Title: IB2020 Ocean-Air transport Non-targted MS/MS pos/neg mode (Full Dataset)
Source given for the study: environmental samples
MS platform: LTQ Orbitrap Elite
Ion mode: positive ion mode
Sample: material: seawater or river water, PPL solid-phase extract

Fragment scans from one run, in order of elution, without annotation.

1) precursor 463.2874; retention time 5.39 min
[462.2828, 13];[463.1454, 105];[463.1904, 61];[463.2873, 1000]

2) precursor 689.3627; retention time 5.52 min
[176.1062, 569];[177.1098, 112];[206.1162, 65];[207.1201, 15];[216.1008, 15];[234.1115, 59];[293.1468, 15];[601.3455, 377];[602.3484, 282];[603.3520, 33];[689.3610, 1000]

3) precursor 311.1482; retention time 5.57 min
[187.1113, 166];[191.1063, 221];[205.1208, 237];[215.1055, 268];[219.0637, 164];[219.1003, 315];[233.0816, 164];[233.1161, 1000];[237.1288, 229];[251.1065, 238];[251.1277, 337];[251.1442, 192];[261.1102, 351];[265.1405, 714];[279.0894, 181];[279.1184, 263];[283.1317, 260];[283.1676, 207]

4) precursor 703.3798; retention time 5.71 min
[109.0638, 45];[165.0907, 50];[184.0726, 36];[190.1219, 318];[199.1107, 32];[220.1327, 165];[248.1275, 287];[250.2131, 36];[307.1637, 36];[352.9772, 32];[447.1918, 35];[455.1960, 37];[460.4810, 48];[503.6072, 32];[615.3600, 320];[655.1780, 33];[685.1990, 35];[703.3796, 1000]

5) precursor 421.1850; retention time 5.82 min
[297.1465, 43];[301.1412, 43];[311.1255, 44];[315.1217, 42];[315.1566, 51];[325.1413, 45];[329.1370, 44];[343.1519, 68];[359.1808, 46];[361.1691, 53];[371.1478, 46];[375.1785, 41];[377.1550, 74];[388.8640, 47];[389.1139, 56];[389.1638, 100];[403.1735, 109];[421.1865, 1000]

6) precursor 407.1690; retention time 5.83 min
[58.0069, 7];[128.0200, 7];[146.8578, 7];[282.1656, 9];[335.1508, 9];[345.1649, 15];[347.1109, 16];[347.1522, 7];[363.1375, 11];[363.1771, 26];[371.2369, 10];[375.1026, 14];[375.1442, 24];[375.2631, 9];[389.1558, 27];[407.1655, 1000]

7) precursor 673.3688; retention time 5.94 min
[121.9454, 9];[124.9830, 10];[156.1012, 66];[176.1062, 378];[177.1109, 31];[206.1163, 58];[216.1012, 9];[234.1107, 47];[326.1056, 9];[356.8988, 10];[432.7522, 9];[459.9259, 10];[514.2158, 9];[560.0106, 9];[585.3504, 334];[586.3536, 56];[626.8766, 10];[673.3672, 1000]

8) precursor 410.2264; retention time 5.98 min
[154.0857, 12];[164.1067, 8];[208.1326, 6];[310.1729, 7];[331.2054, 6];[331.7071, 7];[372.2512, 9];[373.2556, 7];[393.1955, 7];[410.2263, 1000]

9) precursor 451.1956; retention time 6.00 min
[151.0756, 28];[212.1282, 27];[331.1514, 26];[341.1386, 37];[373.1649, 33];[375.1382, 28];[376.2490, 53];[377.2504, 29];[389.1930, 34];[391.1738, 31];[407.1617, 64];[419.1208, 56];[419.1750, 50];[432.3118, 47];[433.1409, 26];[433.1896, 66];[433.3107, 27];[451.1999, 1000]

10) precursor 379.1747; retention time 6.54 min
[235.1313, 64];[245.1167, 57];[255.1382, 55];[259.1312, 73];[273.1476, 85];[283.1306, 65];[287.1280, 91];[287.1631, 65];[301.1414, 126];[319.1533, 105];[329.1365, 60];[333.1673, 74];[343.1522, 55];[347.1096, 64];[347.1468, 134];[361.1621, 105];[361.2021, 60];[379.1706, 1000]

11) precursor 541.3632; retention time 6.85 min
[472.3217, 6];[523.3511, 46];[524.3541, 74];[525.3566, 12];[541.3617, 1000]

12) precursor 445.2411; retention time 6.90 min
[444.2079, 11];[444.3121, 31];[445.1832, 103];[445.2390, 1000]

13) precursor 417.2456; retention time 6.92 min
[172.1331, 12];[261.1302, 261];[262.1332, 15];[285.1477, 28];[297.1463, 9];[313.1436, 11];[325.1407, 10];[331.1531, 39];[339.1559, 10];[353.1740, 13];[355.1891, 9];[357.1686, 11];[371.1826, 13];[373.1977, 8];[381.1706, 9];[385.1653, 14];[399.1776, 36];[417.2414, 1000]

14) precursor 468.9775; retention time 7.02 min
[169.0128, 58];[174.0672, 127];[175.0748, 52];[176.0787, 6];[186.0155, 18];[300.9712, 11];[324.0617, 6];[326.9507, 12];[342.0725, 12];[468.9767, 1000]

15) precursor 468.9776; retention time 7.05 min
[169.0127, 56];[174.0670, 120];[175.0748, 53];[176.0784, 6];[186.0153, 18];[300.9711, 11];[324.0608, 6];[326.9505, 12];[342.0718, 12];[468.9763, 1000]

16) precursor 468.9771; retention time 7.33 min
[169.0123, 55];[174.0668, 116];[175.0746, 50];[186.0151, 19];[247.0042, 9];[300.9720, 12];[324.0611, 6];[326.9501, 14];[342.0722, 14];[437.0692, 13];[468.9760, 1000]

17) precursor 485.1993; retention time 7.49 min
[103.0386, 22];[133.1010, 21];[173.0962, 22];[175.1117, 23];[195.0625, 105];[209.0781, 134];[213.0733, 108];[281.0984, 67];[282.2789, 36];[283.2813, 20];[295.1142, 530];[299.1090, 395];[323.2769, 27];[381.1506, 308];[385.1458, 138];[425.1901, 22];[449.2159, 21];[485.2050, 1000]

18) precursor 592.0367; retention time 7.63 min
[96.0801, 47];[110.0959, 27];[240.1139, 37];[258.1246, 249];[260.1211, 39];[302.0745, 28];[336.1697, 32];[354.1377, 66];[356.1335, 27];[372.1479, 1000];[373.1507, 87];[374.1448, 380];[411.9821, 37];[429.9906, 39];[452.0757, 32];[454.0710, 59];[574.0251, 42];[592.0347, 378]

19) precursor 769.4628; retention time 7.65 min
[673.4191, 27];[691.4279, 121];[692.4312, 76];[709.4398, 440];[710.4437, 295];[751.4438, 46];[769.4619, 1000]

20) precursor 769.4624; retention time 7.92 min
[87.9142, 58];[127.1206, 47];[149.0960, 54];[184.0733, 95];[188.2031, 48];[253.0341, 48];[264.8020, 57];[268.8637, 50];[329.1759, 82];[349.1502, 49];[466.8541, 52];[586.3473, 50];[635.2808, 49];[648.0491, 54];[691.4241, 104];[709.4412, 353];[751.4420, 86];[769.4681, 1000]

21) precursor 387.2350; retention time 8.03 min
[115.0862, 35];[121.1005, 19];[129.1020, 18];[285.1477, 20];[295.1691, 18];[299.1664, 16];[309.1485, 24];[309.1844, 18];[313.1797, 22];[327.1590, 31];[327.1957, 27];[341.2107, 25];[343.1870, 18];[355.1597, 28];[355.1852, 27];[369.1671, 30];[369.2065, 40];[387.2356, 1000]

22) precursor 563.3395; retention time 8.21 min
[107.0851, 37];[121.0647, 41];[129.0538, 34];[133.0850, 59];[133.1008, 44];[137.0954, 39];[143.1063, 36];[147.0804, 37];[149.0961, 47];[151.0746, 38];[161.0964, 35];[187.1117, 39];[189.0907, 48];[189.1265, 39];[191.1063, 34];[435.2309, 55];[449.2137, 44];[563.3342, 1000]

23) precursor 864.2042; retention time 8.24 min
[184.0723, 26];[200.1274, 425];[244.1528, 22];[320.1696, 21];[408.2730, 108];[608.3767, 1000];[736.2885, 34]

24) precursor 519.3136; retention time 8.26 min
[81.0691, 737];[107.0845, 738];[109.1004, 834];[111.0793, 804];[119.0846, 705];[135.0795, 707];[145.1005, 721];[149.0948, 812];[175.1104, 859];[179.1050, 738];[185.0943, 751];[207.1363, 714];[217.1196, 689];[247.1323, 702];[447.1569, 868];[487.1869, 749];[487.2408, 1000];[501.2692, 808]

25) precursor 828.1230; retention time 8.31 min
[333.1799, 29];[346.1846, 68];[347.1910, 21];[373.2097, 32];[386.2168, 41];[412.2307, 22];[466.2794, 108];[536.3201, 1000];[538.3359, 352];[572.2955, 39];[664.2267, 29];[666.2385, 23];[700.2015, 30]

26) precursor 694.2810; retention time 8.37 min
[566.3669, 1000];[566.4441, 32];[567.3696, 66]

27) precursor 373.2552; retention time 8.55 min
[95.0851, 11];[119.0855, 9];[133.1012, 9];[253.1587, 11];[267.1386, 9];[281.1530, 15];[295.1702, 14];[299.1646, 12];[299.2012, 10];[313.1446, 15];[313.1805, 26];[327.1952, 14];[341.1393, 13];[341.1738, 16];[341.2101, 9];[355.1905, 18];[355.2625, 11];[373.2556, 1000]

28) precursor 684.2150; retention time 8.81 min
[132.1012, 24];[333.1763, 25];[346.1863, 43];[386.2161, 41];[426.2447, 42];[466.2728, 21];[520.3243, 1000];[522.3397, 349];[556.3005, 60];[684.2209, 35]

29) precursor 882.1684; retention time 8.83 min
[132.1015, 21];[190.1066, 41];[320.1682, 34];[360.2009, 22];[400.2313, 71];[440.2648, 33];[520.3232, 62];[521.3289, 23];[590.3663, 1000];[591.3696, 319];[592.3820, 267];[593.3844, 96];[626.3420, 42];[718.2747, 36];[754.2546, 29]

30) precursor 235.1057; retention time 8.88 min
[111.0531, 208];[151.0385, 520];[152.0418, 29];[235.1054, 1000]

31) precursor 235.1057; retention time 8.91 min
[111.0531, 177];[151.0385, 460];[152.0418, 16];[235.1055, 1000]

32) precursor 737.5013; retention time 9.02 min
[737.5002, 1000]

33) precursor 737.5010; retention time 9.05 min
[737.4997, 1000]

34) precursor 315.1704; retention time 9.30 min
[114.9609, 28];[115.9672, 15];[153.1019, 32];[154.1081, 375];[155.1117, 23];[170.0852, 711];[171.0888, 47];[181.0863, 20];[186.1644, 34];[315.1703, 1000]

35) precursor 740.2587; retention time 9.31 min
[117.0078, 45];[128.9919, 50];[190.1069, 77];[212.8987, 49];[227.0195, 47];[300.1463, 48];[319.1966, 48];[330.9795, 47];[333.7265, 45];[400.2292, 90];[504.3938, 45];[574.3709, 1000];[575.3743, 688];[576.3816, 475];[577.3887, 176];[578.3843, 74];[661.4741, 48];[674.8468, 48]

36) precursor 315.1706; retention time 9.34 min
[114.9608, 27];[115.9671, 14];[153.1016, 26];[154.1080, 325];[170.0851, 609];[181.0862, 21];[186.1644, 25];[251.0573, 23];[255.1362, 13];[255.1738, 16];[283.1122, 40];[283.1685, 20];[297.1837, 24];[297.3336, 32];[315.1691, 1000]

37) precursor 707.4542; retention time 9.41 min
[158.0805, 14];[159.0843, 6];[184.0728, 6];[218.1013, 24];[219.1048, 17];[635.2302, 12];[677.2390, 22];[678.2421, 9];[693.2352, 17];[707.4525, 1000]

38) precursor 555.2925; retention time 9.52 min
[95.0847, 100];[107.0850, 91];[109.1002, 119];[117.0536, 86];[131.0844, 81];[135.0795, 78];[145.1007, 88];[149.0956, 83];[155.0093, 187];[175.1109, 86];[189.1250, 84];[199.1097, 76];[205.1219, 75];[213.1267, 83];[313.2739, 172];[427.2405, 81];[519.2700, 79];[555.2943, 1000]

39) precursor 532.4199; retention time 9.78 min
[531.3482, 1000];[532.3526, 664];[532.4165, 157]

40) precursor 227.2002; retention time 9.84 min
[226.0776, 160];[227.0842, 1000];[227.1063, 77];[227.1422, 116];[227.1775, 77];[227.1995, 456]

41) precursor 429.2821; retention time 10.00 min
[95.0848, 542];[103.0382, 667];[107.0845, 594];[109.1008, 724];[121.1003, 648];[123.1160, 528];[133.1007, 629];[135.1162, 752];[147.1161, 458];[149.0951, 483];[149.1320, 465];[173.0952, 440];[221.0961, 493];[343.1863, 467];[393.2748, 651];[397.2284, 605];[411.2839, 1000];[411.3236, 468]

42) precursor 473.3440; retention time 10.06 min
[123.1161, 8];[455.2744, 11];[473.3399, 1000]

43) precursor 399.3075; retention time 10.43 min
[399.2617, 374];[399.3099, 1000]

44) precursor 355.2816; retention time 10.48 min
[354.4078, 6];[355.0580, 24];[355.1070, 22];[355.2448, 186];[355.2805, 1000]

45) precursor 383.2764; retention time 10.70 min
[382.1202, 22];[382.3401, 5];[383.0865, 21];[383.1282, 382];[383.2750, 1000];[383.3121, 137]

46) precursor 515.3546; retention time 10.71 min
[95.0850, 5];[515.3525, 1000]

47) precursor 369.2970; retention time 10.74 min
[368.1112, 12];[368.4241, 537];[369.1150, 21];[369.2964, 1000];[369.4268, 157]

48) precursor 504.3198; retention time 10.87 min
[68.9975, 89];[95.0852, 180];[111.0799, 103];[133.8341, 93];[149.0962, 87];[263.9673, 93];[326.0258, 101];[330.1895, 101];[456.4175, 92];[468.8072, 88];[489.2056, 98];[492.7626, 97];[499.2798, 91];[504.3197, 1000]

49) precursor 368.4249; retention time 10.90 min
[367.0984, 26];[368.0612, 34];[368.1084, 386];[368.4237, 1000]

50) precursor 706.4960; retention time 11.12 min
[71.0850, 30];[85.1005, 47];[121.1007, 31];[184.0720, 50];[194.8205, 28];[327.0746, 79];[328.0802, 46];[339.8214, 30];[396.1853, 27];[439.1988, 86];[453.2197, 97];[454.2223, 133];[495.2641, 1000];[551.3265, 940];[579.3459, 64];[580.3616, 103];[607.3892, 303];[689.3518, 26]

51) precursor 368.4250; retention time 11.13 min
[367.1039, 6];[368.1125, 171];[368.4235, 1000]

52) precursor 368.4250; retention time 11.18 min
[368.1104, 84];[368.4239, 1000]

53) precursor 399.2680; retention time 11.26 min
[69.0684, 76];[105.0693, 21];[221.0953, 131];[223.1112, 23];[245.1321, 19];[261.1266, 100];[273.1265, 60];[273.1624, 33];[275.1422, 48];[287.1429, 23];[288.1499, 32];[289.1587, 22];[297.1630, 29];[301.1578, 87];[315.1735, 91];[383.2347, 18];[384.2435, 17];[399.2706, 1000]

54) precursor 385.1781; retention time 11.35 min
[383.9975, 12];[384.1358, 27];[384.3279, 11];[384.4167, 7];[385.1417, 191];[385.1785, 1000];[385.2905, 193]

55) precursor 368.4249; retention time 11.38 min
[367.0955, 7];[368.1072, 106];[368.4236, 1000]

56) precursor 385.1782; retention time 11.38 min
[343.2627, 8];[385.1796, 1000]

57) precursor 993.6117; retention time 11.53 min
[159.9568, 23];[189.1976, 24];[201.1115, 37];[215.9042, 23];[313.2357, 86];[369.1465, 35];[401.2122, 24];[481.2742, 175];[482.2756, 39];[535.3231, 167];[541.0455, 23];[636.1145, 32];[681.3720, 111];[705.4983, 23];[735.4144, 76];[766.4858, 22];[881.4718, 34];[993.6074, 1000]

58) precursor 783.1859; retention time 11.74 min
[70.9768, 44];[73.0435, 42];[138.0847, 48];[227.1986, 95];[302.0857, 49];[385.1797, 59];[399.9424, 50];[483.3458, 45];[490.0156, 70];[529.7234, 50];[530.1711, 47];[531.6233, 50];[555.2143, 144];[598.6549, 47];[611.9126, 68];[685.9218, 51];[783.1827, 1000]

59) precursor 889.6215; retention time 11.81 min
[144.8331, 5];[149.9901, 6];[180.1937, 6];[322.7906, 5];[340.6823, 5];[401.1677, 6];[501.4786, 5];[545.5111, 6];[624.0774, 7];[722.3406, 5];[732.0391, 6];[889.6187, 1000]

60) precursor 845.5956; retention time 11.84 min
[845.5919, 1000];[845.7289, 35];[845.7925, 37]

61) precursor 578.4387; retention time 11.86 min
[59.0627, 66];[75.0012, 64];[88.1123, 69];[226.0545, 67];[248.0127, 72];[253.8951, 69];[272.2917, 73];[281.1614, 65];[320.2189, 348];[334.2373, 75];[349.2401, 65];[406.2302, 152];[420.0562, 70];[448.3105, 76];[502.1461, 64];[528.5369, 68];[578.4411, 1000]

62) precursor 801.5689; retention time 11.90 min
[801.5662, 1000];[801.6929, 38];[801.7515, 34]

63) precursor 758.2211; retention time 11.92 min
[91.0569, 201];[114.0727, 50];[149.0444, 138];[167.0549, 393];[221.0837, 77];[225.0423, 200];[227.0214, 33];[239.0942, 358];[281.0500, 106];[285.0085, 68];[299.0608, 1000];[303.0194, 39];[341.0165, 47];[344.9753, 179];[355.0688, 182];[359.0273, 668];[415.0350, 170];[429.0855, 34]

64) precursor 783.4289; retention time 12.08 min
[270.9847, 109];[273.1789, 101];[288.9956, 21];[329.0262, 53];[555.2184, 1000];[556.2213, 212];[783.4253, 469]

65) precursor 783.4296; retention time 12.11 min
[270.9850, 116];[273.1790, 99];[329.0264, 50];[555.2187, 1000];[556.2217, 230];[783.4258, 480]

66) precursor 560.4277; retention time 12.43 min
[68.9225, 20];[269.2463, 33];[271.0727, 20];[291.7057, 20];[308.8239, 31];[310.0174, 22];[329.7958, 20];[334.2345, 196];[334.3045, 21];[336.6809, 20];[338.2296, 38];[348.2453, 39];[367.9216, 20];[383.7662, 21];[426.1300, 20];[501.8951, 19];[523.7828, 22];[560.4217, 1000]

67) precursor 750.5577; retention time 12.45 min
[71.0855, 76];[96.9651, 31];[182.8391, 32];[251.2624, 33];[327.0765, 206];[328.0802, 134];[453.2163, 466];[454.2206, 549];[490.0198, 33];[497.2687, 160];[523.2841, 94];[579.3561, 381];[580.3603, 1000];[670.4022, 33];[672.4846, 30];[705.4929, 55];[706.4991, 786];[717.9780, 33]

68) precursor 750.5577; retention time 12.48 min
[71.0852, 65];[85.1004, 43];[134.8316, 33];[210.0741, 32];[284.1920, 35];[327.0780, 144];[328.0786, 110];[350.3073, 34];[412.0971, 39];[453.2172, 476];[454.2201, 540];[466.7402, 33];[497.2639, 51];[523.2809, 51];[579.3558, 351];[580.3606, 1000];[692.6917, 35];[706.5009, 697]

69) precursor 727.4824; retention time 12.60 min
[727.4792, 1000];[727.6387, 27]

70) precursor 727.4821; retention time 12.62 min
[727.4796, 1000];[727.5909, 29];[727.6390, 28]

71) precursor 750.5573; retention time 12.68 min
[59.9469, 69];[66.8874, 70];[73.9978, 62];[80.0339, 69];[86.8799, 66];[119.8819, 76];[123.0786, 65];[199.0544, 78];[237.2621, 66];[316.1837, 68];[327.0757, 250];[341.2237, 74];[453.2178, 632];[490.3346, 81];[521.9683, 67];[537.9983, 71];[579.3569, 1000];[705.4957, 491]

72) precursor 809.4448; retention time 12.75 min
[68.9714, 24];[140.9841, 23];[169.9726, 23];[251.7369, 23];[270.9844, 157];[273.1804, 117];[288.9970, 24];[291.7380, 24];[299.1945, 111];[318.0784, 24];[329.0260, 110];[432.1652, 25];[532.0620, 24];[555.2180, 1000];[581.1533, 25];[581.2340, 735];[640.0035, 22];[809.4398, 801]

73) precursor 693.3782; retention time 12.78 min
[146.8472, 24];[159.9240, 24];[182.8858, 24];[208.9699, 26];[226.1363, 26];[328.0771, 26];[336.6516, 28];[341.9751, 26];[369.8379, 26];[369.9366, 25];[470.2813, 33];[576.6528, 26];[581.9655, 24];[611.4097, 29];[621.4224, 136];[643.3826, 125];[657.3993, 1000];[679.2142, 25]

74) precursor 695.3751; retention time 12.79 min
[54.0435, 47];[58.9851, 50];[60.9153, 54];[92.0366, 48];[115.9243, 54];[123.0456, 50];[134.9470, 62];[155.0202, 53];[199.0498, 66];[285.2506, 52];[392.4019, 59];[536.5229, 58];[544.4398, 64];[615.3846, 57];[623.4198, 64];[645.3725, 97];[657.3996, 419];[659.3944, 1000]
